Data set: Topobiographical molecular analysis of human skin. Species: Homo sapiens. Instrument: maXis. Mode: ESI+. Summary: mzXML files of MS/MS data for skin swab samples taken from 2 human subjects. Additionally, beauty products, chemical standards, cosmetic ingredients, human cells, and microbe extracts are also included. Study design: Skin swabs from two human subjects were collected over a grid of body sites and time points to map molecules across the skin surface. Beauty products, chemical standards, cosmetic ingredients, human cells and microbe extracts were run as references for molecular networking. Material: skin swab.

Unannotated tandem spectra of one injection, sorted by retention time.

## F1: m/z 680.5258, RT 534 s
677.536 | 3
665.463 | 10
664.459 | 29
664.384 | 3
663.452 | 67
607.388 | 7
497.260 | 5
496.266 | 2
495.265 | 12
440.202 | 3
439.203 | 24
384.143 | 7
383.141 | 23
367.139 | 5
366.138 | 27
365.136 | 100
363.164 | 2
338.105 | 11
337.106 | 59
328.081 | 5
327.079 | 14
307.113 | 3
284.216 | 3
283.255 | 3
262.110 | 4
261.106 | 6
251.043 | 7
241.212 | 3

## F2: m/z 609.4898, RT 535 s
607.965 | 37
607.468 | 44
606.969 | 100
606.468 | 74
605.074 | 8
600.514 | 8
600.428 | 10
599.460 | 15
598.957 | 34
598.450 | 24
597.948 | 39
516.761 | 8
505.362 | 8
429.270 | 8
338.111 | 8
327.762 | 9
295.227 | 13
289.239 | 8
270.227 | 9
267.153 | 8
249.226 | 11
243.174 | 8
233.178 | 15
232.843 | 9
231.195 | 18
173.152 | 34
117.094 | 10
115.113 | 19

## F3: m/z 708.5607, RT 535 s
706.625 | 3
665.489 | 3
665.450 | 4
664.458 | 14
663.454 | 21
592.385 | 3
497.283 | 4
495.265 | 8
469.318 | 3
440.206 | 7
439.812 | 3
439.200 | 14
384.144 | 8
383.138 | 13
368.139 | 3
367.148 | 4
367.080 | 3
366.139 | 18
365.269 | 3
365.135 | 100
364.813 | 3
328.079 | 3
327.077 | 4
310.277 | 3
205.119 | 3
203.176 | 3
193.087 | 3
111.080 | 3

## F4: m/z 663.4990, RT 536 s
661.505 | 24
661.495 | 19
628.584 | 17
608.389 | 40
607.392 | 100
554.349 | 15
552.320 | 38
551.322 | 55
496.262 | 24
495.260 | 36
440.205 | 45
439.201 | 77
383.141 | 77
363.180 | 16
353.333 | 15
353.080 | 24
337.100 | 24
331.191 | 20
328.079 | 25
327.080 | 64
309.126 | 15
307.103 | 23
301.716 | 16
301.224 | 15
251.044 | 29
173.156 | 16
147.111 | 17
117.088 | 16

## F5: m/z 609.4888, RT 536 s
607.975 | 42
607.474 | 53
606.968 | 100
606.464 | 89
605.401 | 9
601.940 | 14
601.430 | 10
600.945 | 16
600.441 | 16
598.955 | 16
598.457 | 21
597.952 | 15
552.885 | 10
359.256 | 10
357.277 | 9
328.262 | 9
301.714 | 11
301.218 | 12
299.242 | 10
298.730 | 14
289.239 | 13
272.201 | 17
269.716 | 16
231.194 | 19
175.131 | 17
173.157 | 24
157.127 | 9
115.111 | 16

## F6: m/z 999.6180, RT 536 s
804.995 | 6
686.433 | 19
685.433 | 26
665.471 | 5
547.479 | 5
441.210 | 6
370.826 | 5
341.272 | 5
338.108 | 41
337.103 | 100
317.945 | 7
283.275 | 6
158.965 | 6

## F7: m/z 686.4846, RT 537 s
672.821 | 29
667.468 | 41
666.462 | 100
665.453 | 78
518.901 | 27
515.727 | 30
485.527 | 32
417.282 | 42
407.370 | 27
397.823 | 33
383.355 | 27
378.338 | 30
360.239 | 36
356.780 | 33
330.088 | 27
291.231 | 32
285.223 | 37
283.265 | 30
281.254 | 33
274.176 | 33
272.198 | 36
269.275 | 30
267.153 | 60
265.965 | 27
253.057 | 33
185.131 | 32
173.154 | 34
113.010 | 32

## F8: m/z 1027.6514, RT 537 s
1025.754 | 4
687.438 | 5
686.428 | 11
685.445 | 7
664.455 | 3
496.282 | 7
495.263 | 8
379.185 | 7
367.138 | 5
366.189 | 6
366.140 | 24
365.134 | 100
364.672 | 5
356.821 | 5
320.332 | 5
243.108 | 5
163.070 | 5

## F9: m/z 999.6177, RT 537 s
687.429 | 5
686.436 | 14
685.436 | 19
665.460 | 3
664.450 | 4
580.914 | 4
570.851 | 6
496.265 | 3
495.267 | 3
439.204 | 4
413.792 | 4
339.106 | 6
338.112 | 18
337.104 | 100
337.046 | 4
333.206 | 4
327.762 | 4
215.143 | 4
183.209 | 4
171.098 | 4
169.086 | 4

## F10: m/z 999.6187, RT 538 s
999.613 | 5
954.350 | 4
706.514 | 3
687.442 | 3
686.443 | 9
685.435 | 21
660.448 | 4
574.319 | 3
496.258 | 6
495.265 | 3
412.814 | 4
354.129 | 3
339.899 | 4
339.116 | 4
338.110 | 20
337.105 | 100
332.114 | 4
326.665 | 4
299.071 | 4
257.122 | 5
213.080 | 4

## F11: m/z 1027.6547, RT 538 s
1024.786 | 3
758.490 | 4
703.457 | 3
686.441 | 6
685.438 | 19
609.385 | 4
607.384 | 3
496.289 | 4
496.258 | 5
495.270 | 2
482.836 | 3
439.208 | 3
402.856 | 4
393.154 | 3
367.243 | 4
367.148 | 3
366.138 | 21
365.136 | 100
244.102 | 3
139.913 | 4

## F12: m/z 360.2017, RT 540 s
357.302 | 3
299.153 | 3
205.076 | 3
192.944 | 7
189.044 | 3
165.081 | 5
164.080 | 19
163.075 | 100
149.059 | 3
133.863 | 3
106.037 | 6
105.033 | 43
103.134 | 3

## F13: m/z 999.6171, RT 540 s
997.604 | 4
995.722 | 5
931.187 | 5
794.468 | 4
779.575 | 5
691.469 | 4
688.445 | 5
687.459 | 3
686.434 | 5
685.428 | 22
607.374 | 6
426.340 | 5
366.154 | 4
343.217 | 4
339.119 | 6
338.109 | 32
337.103 | 100
321.169 | 4
299.308 | 5
250.206 | 5
108.982 | 6
106.912 | 5
89.981 | 6

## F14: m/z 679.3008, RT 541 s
665.453 | 7
664.456 | 29
663.452 | 68
608.387 | 3
607.390 | 7
551.325 | 2
496.276 | 2
495.266 | 8
441.212 | 2
440.208 | 4
439.204 | 22
385.153 | 2
384.143 | 4
383.139 | 17
367.142 | 5
366.141 | 22
365.136 | 100
339.108 | 2
338.108 | 12
337.106 | 35
328.080 | 4
327.078 | 8
307.114 | 2
287.733 | 2
269.718 | 2
251.045 | 4
173.151 | 2
147.114 | 2

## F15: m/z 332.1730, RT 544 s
279.187 | 4
267.901 | 3
221.086 | 4
150.063 | 13
149.060 | 100
129.986 | 5
106.034 | 12
105.034 | 19
98.918 | 4

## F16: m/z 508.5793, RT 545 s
474.280 | 40
451.807 | 40
373.227 | 30
365.122 | 36
337.104 | 100
298.816 | 43
277.916 | 51
257.267 | 49
256.253 | 40
243.245 | 45
229.231 | 43
155.100 | 60
149.061 | 66
135.120 | 40
133.098 | 43
123.117 | 53
117.090 | 43
102.091 | 45

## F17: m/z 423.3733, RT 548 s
421.190 | 29
409.347 | 32
405.318 | 29
365.139 | 31
338.110 | 40
337.102 | 100
335.354 | 28
301.151 | 29
285.269 | 28
284.273 | 26
251.018 | 39
208.022 | 26
173.143 | 32
107.965 | 26

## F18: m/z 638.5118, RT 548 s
636.990 | 8
636.489 | 45
635.994 | 100
635.918 | 5
635.486 | 61
629.950 | 5
629.455 | 8
628.477 | 8
627.979 | 19
627.471 | 10
626.975 | 15
617.474 | 5
365.133 | 6
357.283 | 4
337.097 | 4
325.907 | 5
299.938 | 4
299.239 | 5
298.741 | 10
289.232 | 5
269.714 | 15
233.170 | 5
231.197 | 12
207.106 | 4
175.129 | 5
173.153 | 20
117.090 | 6
115.112 | 11

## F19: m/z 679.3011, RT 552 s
677.623 | 2
677.525 | 2
677.487 | 2
676.597 | 2
663.448 | 2
496.267 | 2
469.274 | 2
439.201 | 2
393.228 | 2
384.139 | 2
383.141 | 4
367.141 | 4
366.138 | 24
365.717 | 2
365.136 | 100
338.108 | 13
337.105 | 50
283.265 | 7
272.201 | 1
269.723 | 1
263.238 | 1
244.101 | 1
243.946 | 1
228.233 | 1
214.152 | 1
122.925 | 2
107.967 | 2
91.055 | 1

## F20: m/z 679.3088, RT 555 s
676.598 | 3
676.477 | 2
676.441 | 3
663.453 | 3
439.198 | 3
395.218 | 2
384.914 | 2
383.136 | 3
368.142 | 2
367.139 | 5
366.200 | 2
366.140 | 22
365.135 | 100
357.272 | 3
341.114 | 2
339.106 | 3
338.108 | 11
337.105 | 56
330.829 | 2
327.081 | 3
308.849 | 2
283.261 | 5
276.902 | 2
269.717 | 2
243.173 | 2
229.797 | 2
214.152 | 2
135.113 | 2

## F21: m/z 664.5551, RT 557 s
662.945 | 50
662.590 | 50
662.472 | 52
662.151 | 46
661.483 | 54
659.749 | 52
658.481 | 44
656.994 | 76
656.836 | 44
656.497 | 100
654.524 | 46
545.360 | 46
543.440 | 44
399.356 | 43
396.377 | 43
381.120 | 43
366.143 | 43
349.278 | 44
327.759 | 44
298.737 | 50
269.248 | 74
241.746 | 59
231.203 | 80
215.120 | 43
173.155 | 56
167.142 | 43
133.096 | 54
117.091 | 46

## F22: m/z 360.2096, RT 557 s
341.088 | 2
291.153 | 2
164.105 | 2
164.079 | 14
163.076 | 100
162.857 | 2
139.916 | 2
135.122 | 2
118.952 | 2
107.967 | 2
107.037 | 2
106.914 | 2
106.043 | 5
105.033 | 30
81.998 | 2

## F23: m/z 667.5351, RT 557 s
666.009 | 9
665.510 | 49
665.013 | 60
664.509 | 100
658.472 | 13
656.491 | 10
655.995 | 21
623.450 | 10
548.415 | 8
540.907 | 9
417.315 | 8
386.820 | 10
371.240 | 10
353.085 | 11
343.391 | 8
337.100 | 10
327.759 | 9
320.154 | 8
301.217 | 8
272.700 | 8
243.177 | 8
241.202 | 8
193.156 | 8
173.155 | 11
149.127 | 8
117.091 | 9
109.104 | 8

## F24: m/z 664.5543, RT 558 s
662.561 | 38
662.417 | 25
659.473 | 51
658.993 | 38
658.956 | 26
658.469 | 44
656.998 | 55
656.500 | 94
655.991 | 100
357.798 | 29
347.260 | 24
327.761 | 26
321.105 | 48
299.253 | 27
298.744 | 26
291.211 | 43
270.717 | 24
269.245 | 35
243.174 | 25
242.189 | 30
231.197 | 53
181.135 | 24
175.134 | 23
174.157 | 31
173.156 | 65
118.098 | 25
117.091 | 25
115.111 | 75

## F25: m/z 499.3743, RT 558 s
497.211 | 57
496.387 | 89
457.203 | 54
452.360 | 63
366.136 | 46
365.133 | 43
363.314 | 57
358.931 | 54
299.280 | 49
298.277 | 86
295.307 | 66
269.861 | 54
260.940 | 57
243.937 | 54
217.143 | 80
215.123 | 57
211.140 | 66
155.128 | 74
133.086 | 54
107.967 | 100

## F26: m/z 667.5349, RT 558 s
666.007 | 26
665.516 | 62
665.010 | 100
664.510 | 90
664.381 | 8
661.297 | 8
659.979 | 13
656.492 | 32
656.439 | 8
655.992 | 27
626.985 | 9
530.891 | 9
427.293 | 10
407.294 | 10
387.274 | 8
365.136 | 10
337.236 | 8
298.743 | 16
233.195 | 8
233.170 | 12
185.139 | 9
175.133 | 10
173.155 | 23
116.116 | 13
115.112 | 9
99.082 | 15

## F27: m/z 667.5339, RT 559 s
666.008 | 23
665.513 | 50
665.387 | 6
665.011 | 100
664.507 | 65
659.488 | 8
658.958 | 6
658.474 | 12
657.498 | 6
656.995 | 12
656.498 | 11
656.036 | 7
655.989 | 10
447.287 | 5
386.308 | 5
365.133 | 5
353.077 | 6
298.744 | 5
270.226 | 7
261.715 | 5
233.175 | 5
231.194 | 14
214.162 | 5
173.153 | 24
117.090 | 8
115.114 | 16

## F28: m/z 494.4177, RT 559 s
494.417 | 8
479.390 | 6
479.190 | 8
477.339 | 5
449.394 | 7
388.229 | 7
360.900 | 8
353.093 | 8
329.240 | 7
303.228 | 7
299.283 | 5
298.284 | 48
297.278 | 100
215.152 | 9
175.952 | 8
167.032 | 7
165.092 | 10
164.078 | 16
163.075 | 76
134.114 | 7
131.080 | 9
105.033 | 55

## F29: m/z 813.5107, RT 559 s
810.612 | 7
810.110 | 13
810.071 | 5
809.624 | 9
803.598 | 5
589.500 | 5
501.344 | 6
500.342 | 21
499.339 | 100
455.351 | 5
427.293 | 5
366.138 | 7
365.136 | 20
359.760 | 6
339.115 | 5
338.106 | 7
337.103 | 63
330.233 | 5
314.282 | 5
299.745 | 5
273.196 | 5
272.197 | 5
269.727 | 6
232.203 | 8
231.193 | 13
214.158 | 6
185.131 | 8
117.092 | 5

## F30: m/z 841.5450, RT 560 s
839.612 | 7
839.561 | 4
838.645 | 5
823.622 | 5
812.390 | 5
697.526 | 7
651.151 | 5
616.286 | 6
501.345 | 4
500.413 | 5
500.345 | 29
499.339 | 77
499.110 | 5
498.866 | 5
473.354 | 6
390.230 | 5
383.254 | 6
380.778 | 6
367.142 | 8
366.136 | 14
365.315 | 6
365.135 | 100
337.097 | 10
299.731 | 6
265.955 | 5
175.132 | 5

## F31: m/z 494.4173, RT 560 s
475.450 | 3
449.389 | 3
429.347 | 3
377.321 | 3
351.902 | 3
315.291 | 3
313.293 | 3
312.305 | 3
298.282 | 23
297.277 | 100
243.951 | 3
241.208 | 3
236.174 | 3
233.192 | 3
196.127 | 3
193.128 | 3
177.114 | 3
173.986 | 2
164.078 | 8
163.076 | 47
149.066 | 5
142.168 | 3
123.119 | 3
122.101 | 3
117.090 | 2
106.037 | 3
105.034 | 22
95.081 | 3

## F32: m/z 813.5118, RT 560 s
811.620 | 16
811.109 | 10
810.592 | 18
810.117 | 13
809.614 | 34
801.600 | 14
786.731 | 10
731.509 | 10
669.971 | 11
646.521 | 9
500.338 | 74
499.340 | 100
371.240 | 9
338.115 | 31
337.102 | 38
298.737 | 9
269.718 | 10
243.176 | 10
233.183 | 10
231.197 | 13
217.189 | 12
212.178 | 12
189.148 | 10
185.130 | 9
173.154 | 17
157.122 | 10
129.050 | 9
117.089 | 13

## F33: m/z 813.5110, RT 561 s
811.634 | 11
810.669 | 15
810.122 | 27
809.672 | 11
809.613 | 19
628.464 | 9
502.367 | 13
501.336 | 21
500.341 | 52
499.338 | 100
480.392 | 10
427.293 | 9
386.299 | 10
356.792 | 10
338.106 | 13
337.104 | 57
319.240 | 9
293.213 | 9
272.195 | 13
271.719 | 9
244.179 | 11
243.177 | 10
241.202 | 9
185.136 | 10
173.156 | 21
155.113 | 9
121.097 | 9
117.094 | 9

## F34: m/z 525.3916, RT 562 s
523.571 | 100
522.564 | 72
522.377 | 18
479.373 | 20
468.164 | 18
460.952 | 19
443.197 | 19
441.298 | 17
414.258 | 17
386.769 | 19
383.336 | 19
324.302 | 18
302.966 | 17
301.175 | 19
297.285 | 22
284.290 | 19
283.181 | 17
271.287 | 19
270.277 | 24
244.941 | 21
243.946 | 17
188.132 | 17
175.019 | 19
173.112 | 22
164.077 | 17
133.098 | 19
129.987 | 17
125.059 | 18

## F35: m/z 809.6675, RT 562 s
807.659 | 24
807.533 | 33
806.679 | 36
801.591 | 20
788.958 | 22
659.477 | 21
574.491 | 23
500.343 | 25
499.336 | 100
485.347 | 20
480.393 | 24
443.305 | 21
415.343 | 23
404.998 | 21
365.133 | 23
337.218 | 24
327.208 | 23
298.741 | 25
283.263 | 72
283.218 | 26
272.188 | 36
233.169 | 48
232.199 | 24
193.035 | 23
174.158 | 24
173.153 | 63
117.091 | 79
115.112 | 31

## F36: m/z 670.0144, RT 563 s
668.491 | 13
667.989 | 36
667.488 | 100
666.987 | 70
666.516 | 6
660.975 | 5
659.471 | 8
658.478 | 12
627.981 | 5
589.427 | 5
395.362 | 5
353.086 | 7
337.130 | 6
330.753 | 5
330.242 | 6
289.231 | 6
285.827 | 5
261.233 | 6
173.153 | 14
115.110 | 5

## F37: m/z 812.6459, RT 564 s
811.121 | 7
810.685 | 6
810.618 | 21
810.111 | 22
809.617 | 32
809.204 | 3
796.533 | 4
495.844 | 5
387.270 | 4
367.138 | 5
366.139 | 21
365.136 | 100
351.310 | 4
335.872 | 4
307.244 | 3
305.233 | 3
298.727 | 4
283.262 | 8
282.272 | 4
260.931 | 3
251.217 | 4
233.167 | 4
231.189 | 3
197.139 | 3
193.131 | 4
173.149 | 4
173.104 | 3
115.076 | 4

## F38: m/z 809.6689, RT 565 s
807.709 | 4
807.661 | 5
807.052 | 4
806.864 | 4
806.665 | 7
806.572 | 6
795.512 | 5
511.455 | 4
367.141 | 6
366.139 | 24
365.136 | 100
362.892 | 5
301.717 | 5
294.942 | 4
284.281 | 4
283.263 | 12
281.915 | 4
281.242 | 4
235.191 | 4
232.182 | 4
175.134 | 3
173.156 | 7
164.074 | 3
135.120 | 4
117.093 | 4
116.118 | 5
115.112 | 4
107.971 | 4

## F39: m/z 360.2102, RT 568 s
235.157 | 2
192.938 | 3
165.079 | 1
164.079 | 15
163.076 | 100
163.029 | 1
162.902 | 2
150.048 | 1
123.943 | 1
106.037 | 4
105.034 | 27
86.888 | 1

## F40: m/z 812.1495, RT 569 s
810.620 | 40
810.115 | 100
809.730 | 11
809.613 | 99
809.346 | 9
809.062 | 10
808.694 | 11
802.120 | 11
796.541 | 9
714.182 | 10
694.426 | 9
680.439 | 9
669.483 | 9
646.529 | 14
545.346 | 10
487.327 | 9
347.285 | 9
273.196 | 10
255.149 | 9
252.132 | 9
234.170 | 9
233.187 | 11
225.042 | 8
195.173 | 12
175.136 | 10
174.157 | 11
173.154 | 18
117.090 | 16

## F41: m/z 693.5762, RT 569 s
691.586 | 59
691.483 | 64
690.622 | 41
690.526 | 46
689.975 | 59
687.991 | 43
686.245 | 43
685.524 | 100
685.014 | 52
501.877 | 43
464.373 | 39
451.346 | 46
441.348 | 43
417.311 | 43
398.296 | 46
381.115 | 62
376.850 | 43
350.952 | 48
349.256 | 41
298.734 | 41
297.240 | 45
255.229 | 68
254.984 | 39
241.199 | 39
175.127 | 79
173.152 | 68
135.099 | 48
115.112 | 75

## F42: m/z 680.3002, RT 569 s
678.449 | 2
677.978 | 2
677.636 | 2
677.517 | 2
677.464 | 2
664.451 | 2
663.453 | 3
604.443 | 2
496.258 | 2
473.272 | 2
420.938 | 2
367.141 | 5
366.140 | 24
365.136 | 100
348.765 | 2
339.108 | 3
338.109 | 9
337.104 | 36
307.262 | 2
298.741 | 2
281.264 | 2
226.949 | 2
213.193 | 2
186.117 | 2
173.146 | 2
141.163 | 2
132.100 | 2
99.080 | 2

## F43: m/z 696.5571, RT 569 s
695.035 | 23
694.533 | 98
694.031 | 89
693.528 | 100
693.434 | 23
687.485 | 22
686.012 | 14
685.539 | 14
685.008 | 23
556.421 | 14
487.316 | 18
440.213 | 13
423.455 | 13
391.331 | 13
381.110 | 31
369.251 | 16
366.151 | 13
353.082 | 18
351.858 | 14
299.232 | 17
256.237 | 14
243.177 | 15
233.171 | 21
204.152 | 14
173.152 | 29
149.098 | 14
135.122 | 14
117.088 | 14

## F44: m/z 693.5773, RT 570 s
691.525 | 46
691.473 | 47
689.518 | 35
687.514 | 32
686.209 | 29
686.024 | 39
685.839 | 28
685.515 | 48
685.013 | 47
511.275 | 28
487.935 | 29
455.529 | 32
438.005 | 30
381.106 | 66
365.140 | 72
353.077 | 33
336.772 | 30
321.251 | 28
272.188 | 53
269.722 | 29
261.712 | 27
255.231 | 72
243.174 | 29
231.192 | 38
173.153 | 100
165.128 | 27
117.092 | 41
115.078 | 48

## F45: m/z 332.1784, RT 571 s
270.868 | 2
269.864 | 3
230.186 | 3
220.912 | 3
209.117 | 3
207.132 | 2
155.108 | 2
151.061 | 3
150.061 | 16
149.060 | 100
137.098 | 2
137.070 | 4
123.948 | 4
113.040 | 2
105.033 | 17

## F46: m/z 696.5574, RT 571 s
695.030 | 29
694.534 | 57
694.220 | 6
694.032 | 83
693.530 | 100
693.410 | 5
690.016 | 5
688.027 | 5
687.494 | 8
686.011 | 15
685.519 | 16
685.016 | 5
601.418 | 6
584.317 | 5
483.365 | 5
446.329 | 6
381.107 | 9
365.139 | 9
291.216 | 7
289.243 | 5
256.234 | 8
255.232 | 7
243.170 | 5
233.166 | 5
175.132 | 5
173.155 | 15
117.089 | 12
115.111 | 12

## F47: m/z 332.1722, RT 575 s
295.191 | 3
249.110 | 5
163.075 | 4
151.064 | 4
150.062 | 22
149.059 | 100
149.002 | 4
148.077 | 7
134.056 | 6
106.036 | 7
105.034 | 54

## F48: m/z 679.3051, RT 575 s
677.645 | 1
677.488 | 2
676.562 | 1
665.445 | 1
663.452 | 2
606.576 | 1
552.333 | 1
551.310 | 2
405.326 | 1
367.141 | 5
367.057 | 1
366.138 | 29
365.137 | 100
339.106 | 3
338.107 | 12
337.174 | 1
337.104 | 57
337.050 | 1
335.883 | 1
325.208 | 1
269.720 | 1
221.767 | 1
192.949 | 1
173.153 | 2
154.840 | 1
142.107 | 1
136.055 | 1
133.089 | 1

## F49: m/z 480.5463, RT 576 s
465.374 | 19
464.382 | 19
435.381 | 17
435.304 | 21
383.348 | 18
354.833 | 16
283.181 | 18
277.081 | 21
262.017 | 19
259.917 | 16
256.265 | 43
239.040 | 17
228.996 | 16
226.949 | 16
226.093 | 19
225.045 | 20
221.137 | 18
214.991 | 20
190.999 | 21
184.901 | 22
177.111 | 22
165.021 | 16
162.925 | 16
151.905 | 19
141.114 | 100
130.123 | 17
112.086 | 22
102.089 | 21

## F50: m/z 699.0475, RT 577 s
697.521 | 23
697.016 | 53
696.510 | 100
696.005 | 89
695.464 | 9
694.536 | 9
690.512 | 10
688.523 | 8
681.804 | 9
656.642 | 9
595.428 | 9
569.853 | 8
505.255 | 9
445.308 | 8
417.193 | 8
386.062 | 8
382.115 | 12
371.244 | 9
331.216 | 12
315.959 | 8
310.286 | 9
298.741 | 9
269.867 | 8
241.213 | 10
173.156 | 12

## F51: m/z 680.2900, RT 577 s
678.499 | 3
663.447 | 5
647.984 | 3
610.421 | 2
503.317 | 3
443.870 | 2
439.194 | 3
367.142 | 5
366.139 | 27
365.135 | 100
339.114 | 6
338.108 | 18
337.103 | 53
328.266 | 3
296.271 | 3
277.068 | 3
272.198 | 2
269.247 | 4
233.173 | 2
230.138 | 2
227.192 | 3
215.140 | 2
175.144 | 3
173.157 | 2
169.855 | 2
130.085 | 3
118.094 | 2
117.094 | 3
